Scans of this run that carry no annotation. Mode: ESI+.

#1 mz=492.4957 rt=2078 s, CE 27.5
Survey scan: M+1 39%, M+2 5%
"mass","I"
"91.952","135"
"99.925","48"
"127.883","44"
"469.995","49"
"473.504","43"
"492.498","1000"

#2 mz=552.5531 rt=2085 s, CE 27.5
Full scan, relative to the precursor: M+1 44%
"mass","I"
"91.950","40"
"94.014","13"
"126.994","13"
"208.021","16"
"208.041","15"
"224.004","16"
"279.928","15"
"393.829","14"
"457.792","20"
"492.497","1000"

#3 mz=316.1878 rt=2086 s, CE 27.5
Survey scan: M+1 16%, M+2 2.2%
"mass","I"
"91.951","82"
"203.128","35"
"252.029","35"
"256.266","57"
"260.124","37"
"316.189","1000"

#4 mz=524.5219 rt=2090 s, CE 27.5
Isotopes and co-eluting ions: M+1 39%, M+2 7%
"mass","I"
"53.930","13"
"64.935","14"
"91.952","45"
"117.945","15"
"121.047","15"
"154.931","16"
"235.054","17"
"304.950","17"
"464.466","1000"

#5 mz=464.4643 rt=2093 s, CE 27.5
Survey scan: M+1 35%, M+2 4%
"mass","I"
"51.937","29"
"60.957","32"
"63.905","35"
"67.977","33"
"91.952","78"
"254.887","35"
"261.266","37"
"404.280","38"
"464.467","1000"

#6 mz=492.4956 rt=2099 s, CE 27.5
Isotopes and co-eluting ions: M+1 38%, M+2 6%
"mass","I"
"54.472","47"
"54.721","68"
"56.619","46"
"64.493","44"
"75.459","41"
"91.953","116"
"97.402","52"
"97.704","48"
"192.255","47"
"254.664","56"
"347.085","58"
"492.498","1000"

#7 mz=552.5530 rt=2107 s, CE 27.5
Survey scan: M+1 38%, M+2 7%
"mass","I"
"71.086","15"
"91.950","32"
"200.946","16"
"265.257","15"
"402.431","17"
"472.340","17"
"473.982","16"
"492.497","1000"

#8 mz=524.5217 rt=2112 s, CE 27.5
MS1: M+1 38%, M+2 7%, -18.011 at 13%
"mass","I"
"91.949","19"
"91.954","32"
"107.001","15"
"184.074","15"
"200.773","15"
"357.698","15"
"360.840","28"
"385.040","15"
"405.839","29"
"423.851","33"
"464.413","12"
"464.466","1000"
"524.517","19"

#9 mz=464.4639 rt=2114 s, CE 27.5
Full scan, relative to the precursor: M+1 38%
"mass","I"
"53.025","37"
"64.917","36"
"91.952","131"
"95.129","39"
"159.130","38"
"228.856","42"
"337.175","44"
"464.466","1000"

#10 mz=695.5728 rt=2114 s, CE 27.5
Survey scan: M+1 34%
"mass","I"
"72.003","314"
"86.872","373"
"91.949","1000"
"125.110","360"
"330.121","371"
"433.483","445"
"490.313","426"
"634.414","382"
"643.826","384"
"649.615","392"

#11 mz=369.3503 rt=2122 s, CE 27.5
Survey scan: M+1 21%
"mass","I"
"58.107","280"
"64.258","268"
"69.407","329"
"70.775","255"
"72.695","286"
"79.378","298"
"89.610","260"
"91.954","1000"
"112.495","312"
"121.467","265"
"123.571","345"
"179.319","298"
"262.044","382"
"337.129","378"

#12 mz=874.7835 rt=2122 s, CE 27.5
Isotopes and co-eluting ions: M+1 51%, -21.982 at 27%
"mass","I"
"91.953","1000"
"95.082","389"
"154.881","392"
"186.868","389"
"189.983","407"

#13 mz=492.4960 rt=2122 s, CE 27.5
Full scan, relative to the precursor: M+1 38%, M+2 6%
"mass","I"
"56.979","32"
"59.892","29"
"71.938","35"
"91.950","79"
"146.011","40"
"192.033","40"
"224.164","42"
"359.973","47"
"453.491","44"
"492.497","1000"

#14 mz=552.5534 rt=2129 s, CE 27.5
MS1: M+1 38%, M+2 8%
"mass","I"
"91.954","32"
"254.099","15"
"492.497","1000"
"541.192","16"

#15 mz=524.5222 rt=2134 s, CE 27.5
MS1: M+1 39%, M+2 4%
"mass","I"
"84.099","15"
"91.950","40"
"405.837","26"
"464.466","1000"
"464.521","12"
"468.070","17"
"524.527","19"

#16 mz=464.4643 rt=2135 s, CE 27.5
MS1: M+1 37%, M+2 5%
"mass","I"
"71.027","30"
"71.031","33"
"91.948","38"
"91.953","85"
"240.772","38"
"365.378","42"
"381.800","83"
"464.466","1000"

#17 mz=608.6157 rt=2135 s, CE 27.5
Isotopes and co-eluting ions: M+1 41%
"mass","I"
"60.950","44"
"91.949","68"
"91.954","46"
"149.951","40"
"548.560","1000"
"555.193","43"

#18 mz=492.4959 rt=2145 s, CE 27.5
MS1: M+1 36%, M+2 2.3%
"mass","I"
"79.057","44"
"83.069","46"
"91.952","102"
"144.043","43"
"492.496","1000"

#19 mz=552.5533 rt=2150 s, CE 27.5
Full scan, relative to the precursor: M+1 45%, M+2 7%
"mass","I"
"75.060","11"
"77.898","13"
"91.952","39"
"111.856","13"
"174.090","15"
"376.914","14"
"492.497","1000"
"550.278","14"
"552.550","15"

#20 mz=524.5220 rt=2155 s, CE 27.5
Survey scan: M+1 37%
"mass","I"
"50.017","11"
"79.033","12"
"91.073","13"
"91.952","39"
"159.189","14"
"326.880","15"
"346.823","16"
"405.843","19"
"464.466","1000"

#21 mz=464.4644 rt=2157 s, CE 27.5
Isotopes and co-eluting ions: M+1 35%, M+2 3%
"mass","I"
"91.951","104"
"170.095","44"
"261.090","45"
"271.215","42"
"445.226","49"
"464.466","1000"

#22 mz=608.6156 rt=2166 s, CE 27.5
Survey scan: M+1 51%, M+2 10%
"mass","I"
"60.951","61"
"91.950","96"
"101.955","29"
"466.430","42"
"510.227","32"
"547.078","40"
"548.560","1000"

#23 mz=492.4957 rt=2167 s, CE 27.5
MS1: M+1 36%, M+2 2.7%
"mass","I"
"91.950","103"
"200.146","43"
"253.779","54"
"389.842","41"
"492.497","1000"

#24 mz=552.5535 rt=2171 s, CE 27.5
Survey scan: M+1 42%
"mass","I"
"62.892","13"
"91.949","29"
"128.984","12"
"273.231","14"
"397.339","15"
"457.833","17"
"492.498","1000"
"492.560","15"

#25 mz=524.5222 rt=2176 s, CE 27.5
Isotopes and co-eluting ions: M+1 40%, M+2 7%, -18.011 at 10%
"mass","I"
"53.029","12"
"76.051","12"
"77.948","12"
"91.953","18"
"92.053","13"
"134.100","17"
"140.928","17"
"344.155","16"
"346.823","16"
"405.839","21"
"423.848","20"
"464.466","1000"
"464.522","16"

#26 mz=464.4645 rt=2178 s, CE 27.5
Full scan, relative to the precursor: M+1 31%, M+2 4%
"mass","I"
"91.949","43"
"91.953","54"
"97.136","31"
"213.790","30"
"230.123","41"
"236.118","35"
"261.744","33"
"261.845","36"
"276.005","35"
"418.985","43"
"464.467","1000"

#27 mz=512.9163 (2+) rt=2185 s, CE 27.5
"mass","I"
"91.951","1000"
"95.512","383"
"102.651","443"
"189.312","468"
"210.299","450"
"818.370","608"
"948.005","521"
"963.646","513"

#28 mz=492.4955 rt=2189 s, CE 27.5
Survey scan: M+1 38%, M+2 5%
"mass","I"
"84.039","38"
"91.954","80"
"147.872","42"
"155.804","43"
"175.211","39"
"340.910","42"
"483.228","47"
"492.497","1000"

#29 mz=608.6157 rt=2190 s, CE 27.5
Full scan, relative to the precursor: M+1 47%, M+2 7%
"mass","I"
"60.951","49"
"91.952","85"
"177.179","28"
"308.210","31"
"456.685","31"
"492.156","32"
"548.475","38"
"548.560","1000"

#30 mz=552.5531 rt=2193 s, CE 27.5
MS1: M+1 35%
"mass","I"
"91.951","39"
"97.991","15"
"109.932","13"
"114.063","13"
"234.039","14"
"250.831","14"
"314.171","14"
"358.263","14"
"428.797","14"
"492.497","1000"
"515.757","17"
"534.262","13"

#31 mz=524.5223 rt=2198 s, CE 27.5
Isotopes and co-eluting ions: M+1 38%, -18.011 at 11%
"mass","I"
"53.968","11"
"91.950","18"
"91.954","13"
"343.703","13"
"405.835","32"
"423.855","16"
"464.466","1000"
"524.521","20"

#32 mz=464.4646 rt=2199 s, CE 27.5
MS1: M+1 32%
"mass","I"
"52.036","31"
"79.006","30"
"91.952","46"
"336.806","63"
"351.398","40"
"464.466","1000"

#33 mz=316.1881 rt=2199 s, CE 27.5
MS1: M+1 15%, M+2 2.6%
"mass","I"
"91.952","78"
"100.880","52"
"136.907","59"
"144.864","60"
"309.880","50"
"316.189","1000"

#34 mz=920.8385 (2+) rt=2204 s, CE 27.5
"mass","I"
"158.965","116"
"172.980","73"
"185.416","50"
"226.952","1000"
"240.967","604"
"244.237","45"
"294.939","74"
"308.956","80"
"362.928","376"
"376.943","543"
"430.916","264"
"444.931","359"
"512.923","57"
"683.095","60"

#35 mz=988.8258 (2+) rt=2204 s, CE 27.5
"mass","I"
"158.965","123"
"172.980","99"
"226.952","1000"
"233.842","62"
"240.968","658"
"262.455","59"
"269.225","75"
"308.954","82"
"362.927","508"
"376.943","691"
"430.913","459"
"444.930","589"
"566.890","88"
"1569.516","91"

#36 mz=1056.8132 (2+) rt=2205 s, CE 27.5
"mass","I"
"158.964","178"
"172.981","109"
"226.952","1000"
"240.968","566"
"294.944","118"
"362.927","635"
"376.943","849"
"430.916","658"
"444.928","745"
"512.919","195"
"580.909","118"
"589.831","107"
"667.992","116"
"924.317","144"

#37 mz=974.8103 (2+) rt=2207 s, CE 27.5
"mass","I"
"158.965","184"
"226.952","1000"
"240.277","129"
"256.696","124"
"283.875","138"
"314.898","142"
"321.902","158"
"343.818","139"
"362.930","526"
"380.633","145"
"420.686","156"
"430.918","473"
"484.288","180"
"1101.206","208"

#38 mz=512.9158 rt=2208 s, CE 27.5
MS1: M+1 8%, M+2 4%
"mass","I"
"53.071","291"
"65.004","279"
"91.951","1000"
"93.985","321"
"204.060","371"
"221.159","350"
"239.874","419"
"267.174","357"
"268.296","378"
"438.452","404"

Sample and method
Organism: Mus musculus
Mass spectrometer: Thermo Q Exactive Orbitrap
Sample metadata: material: blood plasma; treatment: dimethyl fumarate; medium: high-fat diet; diet: HFD; chromatography: Reversed phase; Thermo Acclaim C30 (150 x 2.1mm,3um); sample source: Plasma
Dataset: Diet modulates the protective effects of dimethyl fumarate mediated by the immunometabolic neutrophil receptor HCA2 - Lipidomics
